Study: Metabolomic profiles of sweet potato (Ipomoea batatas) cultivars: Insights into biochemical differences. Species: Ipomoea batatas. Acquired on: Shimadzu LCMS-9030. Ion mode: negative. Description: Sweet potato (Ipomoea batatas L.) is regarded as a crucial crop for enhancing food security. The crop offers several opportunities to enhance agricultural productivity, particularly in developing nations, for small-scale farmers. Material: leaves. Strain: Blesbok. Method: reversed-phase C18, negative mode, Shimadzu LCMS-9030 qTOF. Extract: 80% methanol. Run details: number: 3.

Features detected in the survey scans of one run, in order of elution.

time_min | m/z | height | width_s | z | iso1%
7.83 | 581.430 | 2.5e3 | 2 | - | -
7.83 | 587.171 | 1.4e3 | 8 | - | -
7.83 | 594.397 | 1.2e3 | 5 | - | -
7.84 | 583.227 | 2.3e3 | 6 | 1 | 46
7.84 | 445.328 | 9.8e2 | 4 | - | -
7.84 | 608.095 | 9.0e2 | 6 | - | -
7.84 | 447.169 | 3.7e3 | 3 | - | -
7.84 | 448.856 | 2.9e3 | 11 | - | -
7.84 | 550.182 | 2.1e3 | 14 | 1 | 49
7.84 | 547.456 | 1.1e3 | 3 | 1 | 53
7.84 | 581.411 | 1.0e3 | 4 | - | -
7.84 | 449.488 | 1.0e3 | 10 | - | -
7.84 | 484.389 | 1.0e3 | 4 | - | -
7.84 | 507.209 | 9.1e2 | 6 | - | -
7.84 | 445.397 | 9.1e2 | 2 | - | -
7.85 | 449.393 | 1.8e3 | 6 | - | -
7.85 | 445.575 | 1.2e3 | 1 | - | -
7.85 | 483.378 | 1.0e3 | 6 | - | -
7.85 | 445.420 | 9.4e2 | 3 | - | -
7.85 | 421.836 | 1.6e3 | 2 | - | -
7.85 | 449.804 | 1.1e3 | 10 | - | -
7.85 | 447.898 | 3.3e3 | 11 | - | -
7.85 | 448.646 | 3.1e3 | 18 | - | -
7.85 | 978.436 | 1.7e3 | 10 | - | -
7.85 | 547.423 | 1.6e3 | 2 | - | -
7.85 | 996.570 | 9.1e2 | 7 | - | -
7.86 | 483.395 | 3.2e3 | 3 | - | -
7.86 | 421.900 | 2.0e3 | 2 | - | -
7.86 | 422.059 | 1.6e3 | 1 | - | -
7.86 | 445.342 | 1.3e3 | 3 | - | -
7.86 | 421.599 | 1.2e3 | 1 | - | -
7.86 | 564.171 | 9.3e2 | 3 | - | -
7.86 | 448.666 | 3.3e3 | 12 | - | -
7.86 | 449.055 | 2.2e3 | 12 | - | -
7.86 | 450.069 | 1.6e3 | 13 | - | -
7.86 | 421.783 | 1.3e3 | 1 | - | -
7.86 | 445.596 | 9.8e2 | 1 | - | -
7.86 | 979.441 | 1.3e3 | 9 | - | -
7.86 | 445.512 | 1.0e3 | 4 | - | -
7.87 | 421.579 | 1.7e3 | 3 | 3 | 116
7.87 | 421.431 | 1.3e3 | 2 | - | -
7.87 | 445.106 | 9.9e2 | 2 | - | -
7.87 | 448.566 | 2.5e3 | 20 | - | -
7.87 | 421.744 | 2.3e3 | 3 | - | -
7.87 | 449.567 | 1.5e3 | 11 | 3 | 51
7.87 | 450.138 | 1.4e3 | 17 | - | -
7.88 | 448.164 | 3.4e3 | 11 | - | -
7.88 | 448.540 | 3.1e3 | 19 | - | -
7.88 | 421.771 | 2.0e3 | 2 | - | -
7.88 | 421.866 | 1.9e3 | 2 | - | -
7.88 | 421.698 | 1.7e3 | 3 | - | -
7.88 | 653.302 | 1.3e3 | 5 | 1 | 38
7.88 | 421.993 | 1.2e3 | 2 | - | -
7.88 | 421.731 | 1.2e3 | 2 | - | -
7.88 | 450.004 | 1.1e3 | 11 | - | -
7.88 | 448.741 | 3.7e3 | 18 | 1 | 45
7.88 | 545.230 | 3.6e3 | 13 | - | -
7.88 | 422.608 | 1.9e3 | 21 | - | -
7.88 | 449.690 | 1.6e3 | 14 | 2 | 46
7.88 | 548.099 | 9.8e2 | 2 | - | -
7.88 | 445.488 | 9.5e2 | 3 | - | -
7.88 | 449.143 | 1.8e3 | 10 | - | -
7.88 | 445.323 | 1.2e3 | 1 | - | -
7.89 | 449.598 | 2.2e3 | 10 | 2 | 59
7.89 | 280.149 | 2.1e3 | 2 | - | -
7.89 | 869.653 | 1.6e3 | 2 | - | -
7.89 | 450.590 | 9.5e2 | 12 | 1 | 44
7.89 | 483.388 | 2.3e3 | 3 | - | -
7.89 | 448.487 | 2.2e3 | 10 | - | -
7.89 | 449.747 | 1.9e3 | 2 | - | -
7.89 | 449.351 | 1.5e3 | 7 | - | -
7.89 | 450.539 | 1.3e3 | 7 | 3 | 42
7.89 | 953.425 | 9.4e2 | 11 | - | -
7.89 | 447.005 | 9.1e2 | 2 | - | -
7.90 | 449.662 | 2.4e3 | 12 | - | -
7.90 | 546.233 | 1.3e3 | 8 | - | -
7.90 | 450.036 | 1.2e3 | 18 | - | -
7.90 | 450.171 | 1.1e3 | 9 | - | -
7.90 | 450.617 | 1.0e3 | 12 | - | -
7.90 | 448.793 | 3.4e3 | 18 | - | -
7.90 | 447.620 | 3.1e3 | 8 | - | -
7.90 | 449.120 | 2.9e3 | 9 | - | -
7.90 | 449.517 | 1.7e3 | 11 | - | -
7.90 | 422.014 | 1.2e3 | 3 | - | -
7.90 | 423.464 | 1.0e3 | 6 | 2 | 49
7.90 | 450.565 | 9.5e2 | 11 | - | -
7.90 | 448.914 | 2.1e3 | 10 | - | -
7.90 | 449.715 | 1.9e3 | 8 | - | -
7.90 | 451.257 | 1.8e3 | 2 | - | -
7.90 | 445.402 | 1.5e3 | 1 | - | -
7.90 | 445.573 | 1.3e3 | 2 | - | -
7.90 | 445.095 | 1.1e3 | 3 | - | -
7.91 | 280.237 | 2.9e3 | 12 | - | -
7.91 | 421.943 | 2.2e3 | 2 | - | -
7.91 | 421.670 | 2.1e3 | 3 | - | -
7.91 | 448.443 | 1.9e3 | 8 | - | -
7.91 | 449.631 | 1.9e3 | 18 | - | -
7.91 | 423.056 | 1.4e3 | 3 | - | -
7.91 | 952.422 | 1.3e3 | 12 | - | -
7.91 | 445.312 | 1.2e3 | 1 | - | -
7.91 | 991.408 | 1.2e3 | 6 | - | -
7.91 | 448.823 | 3.1e3 | 17 | - | -
7.91 | 449.022 | 2.3e3 | 19 | - | -
7.91 | 449.194 | 2.2e3 | 16 | - | -
7.91 | 421.595 | 1.6e3 | 2 | - | -
7.91 | 448.468 | 1.5e3 | 12 | - | -
7.91 | 898.522 | 1.5e3 | 11 | - | -
7.91 | 421.685 | 9.3e2 | 2 | - | -
7.91 | 422.337 | 2.5e3 | 7 | - | -
7.91 | 422.761 | 1.6e3 | 17 | - | -
7.92 | 449.089 | 2.2e3 | 19 | - | -
7.92 | 448.939 | 1.4e3 | 3 | - | -
7.92 | 447.050 | 9.1e2 | 3 | - | -
7.92 | 448.766 | 3.6e3 | 19 | - | -
7.92 | 448.340 | 3.0e3 | 19 | - | -
7.92 | 449.757 | 2.3e3 | 2 | - | -
7.92 | 449.224 | 2.0e3 | 18 | - | -
7.92 | 445.326 | 1.2e3 | 3 | - | -
7.92 | 421.641 | 1.1e3 | 2 | - | -
7.92 | 445.693 | 1.0e3 | 3 | - | -
7.93 | 447.478 | 3.2e3 | 7 | - | -
7.93 | 421.882 | 1.9e3 | 3 | - | -
7.93 | 448.991 | 1.7e3 | 18 | - | -
7.93 | 449.544 | 1.2e3 | 10 | - | -
7.93 | 449.778 | 1.1e3 | 13 | - | -
7.93 | 449.831 | 1.0e3 | 11 | - | -
7.93 | 519.168 | 2.0e3 | 11 | - | -
7.93 | 422.344 | 1.7e3 | 4 | - | -
7.93 | 445.534 | 1.2e3 | 1 | 2 | 44
7.93 | 421.566 | 2.1e3 | 4 | - | -
7.94 | 421.349 | 2.1e3 | 6 | - | -
7.94 | 869.651 | 1.5e3 | 2 | - | -
7.94 | 422.511 | 1.5e3 | 21 | - | -
7.94 | 483.394 | 1.4e3 | 3 | - | -
7.94 | 445.564 | 1.1e3 | 1 | - | -
7.94 | 421.750 | 2.2e3 | 3 | - | -
7.94 | 449.368 | 1.8e3 | 2 | - | -
7.94 | 253.217 | 1.5e3 | 14 | - | -
7.94 | 447.163 | 1.5e3 | 2 | - | -
7.94 | 563.172 | 1.4e3 | 12 | - | -
7.94 | 421.698 | 1.3e3 | 2 | - | -
7.94 | 421.444 | 1.0e3 | 9 | - | -
7.95 | 421.861 | 3.0e3 | 3 | - | -
7.95 | 448.887 | 2.0e3 | 19 | - | -
7.95 | 448.963 | 1.8e3 | 8 | - | -
7.95 | 421.538 | 1.7e3 | 6 | - | -
7.95 | 445.347 | 9.6e2 | 3 | 3 | 99
7.95 | 421.323 | 2.2e3 | 4 | - | -
7.95 | 421.798 | 2.2e3 | 3 | - | -
7.95 | 447.102 | 1.2e3 | 2 | - | -
7.95 | 422.412 | 1.1e3 | 20 | - | -
7.96 | 422.054 | 1.8e3 | 3 | - | -
7.96 | 421.820 | 1.2e3 | 1 | - | -
7.96 | 421.414 | 9.5e2 | 2 | - | -
7.96 | 421.941 | 3.0e3 | 2 | - | -
7.96 | 422.002 | 2.0e3 | 2 | - | -
7.97 | 421.162 | 1.2e3 | 2 | - | -
7.98 | 184.982 | 1.4e3 | 5 | - | -
7.98 | 421.174 | 9.8e2 | 2 | - | -
7.98 | 583.228 | 2.6e3 | 12 | - | -
7.98 | 959.598 | 1.8e3 | 8 | 1 | 68
7.99 | 540.137 | 3.6e3 | 9 | - | -
7.99 | 447.761 | 1.4e3 | 2 | - | -
7.99 | 422.017 | 2.2e3 | 2 | - | -
7.99 | 421.793 | 2.1e3 | 1 | - | -
8.00 | 447.567 | 2.3e3 | 1 | - | -
8.00 | 422.119 | 1.3e3 | 2 | - | -
8.00 | 541.139 | 1.3e3 | 9 | - | -
8.00 | 421.625 | 1.2e3 | 4 | - | -
8.01 | 421.983 | 1.4e3 | 8 | - | -
8.01 | 421.610 | 1.0e3 | 10 | - | -
8.01 | 422.337 | 2.4e3 | 2 | - | -
8.01 | 421.749 | 2.2e3 | 4 | - | -
8.01 | 421.950 | 2.2e3 | 1 | - | -
8.01 | 576.179 | 1.3e3 | 12 | - | -
8.01 | 421.160 | 9.6e2 | 2 | - | -
8.01 | 445.335 | 1.3e3 | 1 | - | -
8.01 | 447.102 | 1.0e3 | 2 | - | -
8.02 | 422.986 | 1.1e3 | 21 | - | -
8.02 | 422.178 | 1.6e3 | 1 | - | -
8.02 | 422.953 | 1.1e3 | 19 | - | -
8.02 | 489.280 | 9.3e2 | 5 | - | -
8.03 | 421.348 | 2.2e3 | 10 | - | -
8.03 | 423.049 | 1.5e3 | 3 | - | -
8.03 | 423.094 | 1.1e3 | 18 | - | -
8.03 | 447.621 | 3.3e3 | 2 | - | -
8.03 | 422.705 | 1.9e3 | 18 | - | -
8.03 | 421.193 | 1.1e3 | 3 | - | -
8.03 | 895.698 | 1.1e3 | 3 | 1 | 74
8.03 | 422.924 | 9.7e2 | 16 | - | -
8.03 | 435.252 | 3.7e3 | 10 | 1 | 30
8.03 | 341.199 | 2.0e3 | 7 | - | -
8.03 | 895.678 | 1.7e3 | 2 | - | -
8.03 | 872.506 | 1.3e3 | 9 | - | -
8.03 | 184.979 | 1.3e3 | 3 | - | -
8.03 | 422.317 | 9.1e2 | 2 | - | -
8.04 | 447.468 | 3.6e3 | 4 | - | -
8.04 | 447.638 | 3.3e3 | 4 | 2 | 87
8.04 | 448.116 | 3.0e3 | 5 | - | -
8.04 | 447.188 | 2.4e3 | 4 | - | -
8.04 | 448.487 | 1.7e3 | 5 | - | -
8.04 | 422.794 | 1.6e3 | 7 | - | -
8.04 | 445.369 | 1.5e3 | 3 | - | -
8.04 | 448.366 | 3.7e3 | 5 | - | -
8.04 | 738.510 | 1.8e3 | 12 | 1 | 54
8.04 | 449.602 | 1.8e3 | 7 | - | -
8.04 | 422.344 | 1.8e3 | 9 | - | -
8.04 | 532.230 | 1.1e3 | 9 | - | -
8.04 | 421.579 | 9.5e2 | 4 | - | -
8.05 | 448.015 | 3.5e3 | 4 | - | -
8.05 | 449.397 | 1.6e3 | 4 | 1 | 27
8.05 | 381.232 | 1.4e3 | 6 | - | -
8.06 | 423.206 | 1.1e3 | 7 | - | -
8.06 | 449.369 | 9.5e2 | 6 | - | -
8.06 | 136.891 | 9.1e2 | 12 | - | -
8.06 | 421.882 | 1.6e3 | 3 | - | -
8.07 | 550.176 | 1.5e3 | 6 | - | -
8.07 | 447.776 | 3.2e3 | 3 | - | -
8.07 | 447.621 | 2.0e3 | 3 | - | -
8.07 | 311.169 | 1.4e3 | 9 | - | -
8.07 | 447.941 | 3.4e3 | 3 | - | -
8.07 | 447.745 | 2.5e3 | 4 | - | -
8.08 | 422.002 | 2.2e3 | 8 | - | -
8.08 | 422.589 | 1.7e3 | 19 | - | -
8.08 | 422.388 | 1.9e3 | 15 | - | -
8.08 | 449.757 | 1.0e3 | 6 | - | -
8.09 | 447.497 | 2.1e3 | 4 | - | -
8.09 | 447.567 | 2.0e3 | 2 | - | -
8.09 | 489.256 | 1.1e3 | 3 | - | -
8.09 | 423.497 | 9.1e2 | 5 | - | -
8.09 | 461.268 | 3.2e3 | 7 | 1 | 27
8.09 | 421.957 | 2.3e3 | 3 | - | -
8.09 | 422.659 | 1.5e3 | 17 | - | -
8.09 | 423.019 | 1.3e3 | 19 | - | -
8.09 | 569.158 | 9.5e2 | 8 | - | -
8.09 | 421.750 | 2.5e3 | 1 | - | -
8.09 | 421.950 | 2.3e3 | 5 | - | -
8.09 | 422.487 | 1.7e3 | 19 | - | -
8.09 | 421.901 | 1.5e3 | 5 | - | -
8.09 | 423.120 | 1.0e3 | 22 | 2 | 72
8.10 | 479.225 | 3.0e3 | 5 | 1 | 48
8.10 | 504.160 | 2.1e3 | 8 | - | -
8.10 | 562.164 | 1.4e3 | 14 | - | -
8.10 | 447.466 | 1.4e3 | 3 | - | -
8.10 | 421.610 | 1.1e3 | 4 | - | -
8.10 | 422.633 | 1.9e3 | 21 | - | -
8.10 | 422.177 | 1.5e3 | 4 | - | -
8.10 | 423.463 | 9.7e2 | 8 | - | -
8.11 | 421.857 | 2.4e3 | 7 | - | -
8.11 | 422.053 | 2.0e3 | 6 | - | -
8.11 | 421.537 | 2.0e3 | 10 | - | -
8.11 | 422.849 | 1.1e3 | 5 | 2 | 70
8.11 | 551.177 | 1.0e3 | 7 | - | -
8.11 | 422.680 | 2.1e3 | 17 | - | -
8.11 | 448.008 | 1.4e3 | 3 | - | -
8.11 | 447.605 | 1.1e3 | 1 | - | -
8.12 | 447.937 | 2.1e3 | 3 | - | -
8.12 | 422.563 | 2.0e3 | 19 | 3 | 60
8.12 | 422.733 | 1.7e3 | 20 | - | -
8.12 | 421.640 | 1.6e3 | 3 | 3 | 113
8.12 | 448.068 | 1.6e3 | 2 | - | -
8.12 | 542.135 | 1.4e3 | 19 | - | -
8.12 | 422.823 | 1.0e3 | 24 | - | -
8.12 | 422.362 | 2.5e3 | 21 | - | -
8.12 | 421.747 | 2.2e3 | 2 | - | -
8.12 | 421.671 | 2.7e3 | 13 | - | -
8.12 | 422.147 | 2.2e3 | 9 | - | -
8.12 | 421.882 | 1.9e3 | 4 | - | -
8.12 | 959.467 | 9.9e2 | 21 | - | -
8.13 | 422.460 | 1.8e3 | 24 | - | -
8.13 | 550.168 | 1.2e3 | 3 | - | -
8.13 | 421.594 | 2.0e3 | 3 | - | -
8.13 | 421.792 | 2.1e3 | 5 | - | -
8.13 | 422.535 | 1.8e3 | 21 | - | -
8.13 | 550.175 | 1.3e3 | 2 | - | -
8.13 | 447.886 | 1.3e3 | 4 | - | -
8.13 | 491.231 | 9.9e2 | 5 | - | -
8.13 | 423.631 | 9.8e2 | 2 | - | -
8.14 | 448.115 | 1.7e3 | 1 | - | -
8.15 | 422.177 | 1.6e3 | 2 | - | -
8.15 | 506.214 | 1.1e3 | 18 | - | -
8.15 | 448.195 | 1.0e3 | 2 | - | -
8.15 | 134.894 | 1.9e3 | 16 | - | -
8.15 | 448.131 | 1.1e3 | 3 | - | -
8.15 | 447.746 | 1.0e3 | 3 | - | -
8.16 | 447.811 | 1.2e3 | 1 | - | -
8.16 | 421.799 | 1.8e3 | 2 | - | -
8.16 | 421.414 | 1.1e3 | 6 | - | -
8.16 | 447.653 | 1.3e3 | 1 | 2 | 62
8.17 | 448.745 | 1.6e3 | 4 | - | -
8.17 | 447.607 | 1.5e3 | 2 | - | -
8.17 | 448.101 | 1.1e3 | 1 | - | -
8.17 | 490.228 | 3.6e3 | 14 | - | -
8.17 | 653.303 | 3.2e3 | 9 | 1 | 40
8.17 | 448.377 | 3.2e3 | 4 | - | -
8.17 | 447.953 | 2.0e3 | 1 | - | -
8.17 | 659.255 | 1.5e3 | 9 | - | -
8.18 | 447.933 | 1.1e3 | 4 | - | -
8.18 | 515.121 | 1.6e3 | 24 | - | -
8.18 | 613.245 | 1.5e3 | 7 | 1 | 46
8.18 | 447.505 | 1.2e3 | 1 | - | -
8.18 | 447.559 | 1.1e3 | 6 | - | -
8.18 | 447.578 | 1.1e3 | 2 | - | -
8.19 | 557.212 | 2.2e3 | 14 | - | -
8.19 | 447.980 | 1.4e3 | 1 | - | -
8.19 | 422.179 | 1.1e3 | 2 | - | -
8.19 | 421.837 | 2.1e3 | 2 | - | -
8.19 | 421.583 | 1.8e3 | 3 | - | -
8.19 | 421.792 | 1.2e3 | 2 | - | -
8.20 | 421.608 | 1.6e3 | 1 | - | -
8.20 | 421.783 | 1.4e3 | 1 | - | -
8.20 | 447.737 | 1.2e3 | 2 | - | -
8.20 | 561.155 | 9.1e2 | 12 | - | -
8.20 | 447.486 | 1.6e3 | 1 | - | -
8.20 | 421.699 | 1.3e3 | 2 | - | -
8.20 | 541.195 | 1.1e3 | 12 | - | -
8.20 | 519.214 | 2.2e3 | 12 | - | -
8.21 | 403.286 | 3.5e3 | 7 | - | -
8.21 | 448.386 | 1.9e3 | 2 | - | -
8.21 | 479.196 | 1.5e3 | 14 | - | -
8.21 | 447.837 | 1.1e3 | 3 | - | -
8.21 | 422.091 | 1.3e3 | 1 | - | -
8.22 | 421.878 | 1.8e3 | 1 | - | -
8.22 | 421.429 | 9.2e2 | 2 | - | -
8.22 | 447.698 | 1.1e3 | 2 | - | -
8.22 | 421.676 | 1.5e3 | 2 | - | -
8.23 | 421.827 | 1.3e3 | 1 | - | -
8.23 | 447.964 | 1.2e3 | 2 | - | -
8.23 | 421.726 | 1.8e3 | 1 | - | -
8.23 | 575.171 | 1.4e3 | 13 | - | -
8.23 | 447.455 | 1.1e3 | 3 | - | -
8.23 | 422.332 | 1.5e3 | 3 | - | -
8.23 | 447.732 | 1.3e3 | 1 | - | -
8.23 | 421.562 | 1.2e3 | 2 | - | -
8.23 | 404.289 | 1.2e3 | 6 | - | -
8.24 | 447.868 | 9.8e2 | 3 | - | -
8.24 | 421.520 | 1.4e3 | 1 | - | -
8.24 | 422.112 | 1.1e3 | 3 | - | -
8.24 | 422.706 | 1.0e3 | 7 | - | -
8.24 | 421.457 | 2.2e3 | 3 | - | -
8.24 | 625.200 | 9.5e2 | 12 | - | -
8.25 | 421.737 | 1.3e3 | 2 | - | -
8.25 | 448.394 | 1.1e3 | 2 | - | -
8.26 | 422.182 | 1.2e3 | 1 | - | -
8.26 | 422.589 | 1.0e3 | 1 | - | -
8.26 | 447.764 | 1.3e3 | 2 | - | -
8.26 | 423.350 | 1.1e3 | 3 | - | -
8.26 | 447.691 | 9.2e2 | 1 | - | -
8.27 | 423.519 | 1.0e3 | 3 | - | -
8.27 | 424.360 | 1.1e3 | 1 | - | -
8.27 | 793.516 | 9.8e2 | 12 | - | -
8.28 | 422.351 | 1.9e3 | 2 | - | -
8.28 | 423.768 | 1.2e3 | 2 | - | -
8.28 | 422.088 | 1.1e3 | 3 | - | -
8.28 | 423.934 | 1.2e3 | 2 | - | -
8.28 | 421.918 | 1.0e3 | 2 | - | -
8.28 | 423.626 | 9.2e2 | 2 | - | -
8.28 | 423.904 | 1.2e3 | 1 | - | -
8.29 | 423.689 | 1.6e3 | 2 | - | -
8.29 | 423.545 | 1.3e3 | 2 | 3 | 121
8.29 | 447.361 | 1.2e3 | 4 | - | -
8.29 | 894.499 | 9.5e2 | 7 | - | -
8.29 | 423.960 | 1.6e3 | 1 | - | -
8.29 | 423.742 | 1.5e3 | 2 | - | -
8.29 | 421.667 | 1.1e3 | 4 | - | -
8.29 | 421.937 | 9.8e2 | 2 | - | -
8.30 | 421.728 | 1.3e3 | 1 | 3 | 53
8.30 | 424.030 | 1.2e3 | 2 | - | -
8.30 | 423.837 | 1.1e3 | 2 | - | -
8.30 | 867.479 | 3.6e3 | 7 | 1 | 47
8.30 | 422.180 | 1.1e3 | 1 | - | -
8.31 | 845.497 | 3.6e3 | 6 | 1 | 49
8.31 | 424.065 | 1.9e3 | 5 | 3 | 98
8.31 | 423.206 | 1.0e3 | 2 | - | -
8.31 | 421.776 | 1.0e3 | 1 | - | -
8.31 | 893.494 | 1.9e3 | 6 | - | -
8.31 | 421.486 | 1.2e3 | 3 | - | -
8.31 | 424.019 | 1.8e3 | 4 | - | -
8.31 | 421.474 | 1.2e3 | 4 | 3 | 89
8.31 | 425.114 | 1.1e3 | 9 | - | -
8.31 | 542.151 | 1.0e3 | 7 | - | -
8.32 | 421.453 | 2.2e3 | 1 | - | -
8.32 | 424.505 | 1.6e3 | 9 | - | -
8.32 | 937.484 | 9.2e2 | 9 | - | -
8.33 | 577.186 | 2.1e3 | 13 | 1 | 38
8.33 | 423.607 | 1.9e3 | 2 | - | -
8.33 | 424.166 | 1.4e3 | 5 | - | -
8.33 | 508.229 | 1.1e3 | 14 | - | -
8.33 | 425.006 | 1.0e3 | 10 | - | -
8.33 | 423.641 | 9.2e2 | 2 | - | -
8.34 | 424.479 | 1.9e3 | 11 | - | -
8.34 | 423.658 | 1.5e3 | 4 | - | -
8.34 | 424.843 | 1.3e3 | 7 | - | -
8.34 | 560.231 | 1.2e3 | 19 | - | -
8.34 | 425.593 | 1.0e3 | 10 | 2 | 60
8.34 | 421.564 | 9.2e2 | 2 | 3 | 101
8.34 | 423.831 | 2.3e3 | 6 | - | -
8.34 | 424.358 | 1.8e3 | 3 | - | -
8.34 | 425.621 | 9.8e2 | 8 | - | -
8.35 | 423.687 | 2.3e3 | 7 | - | -
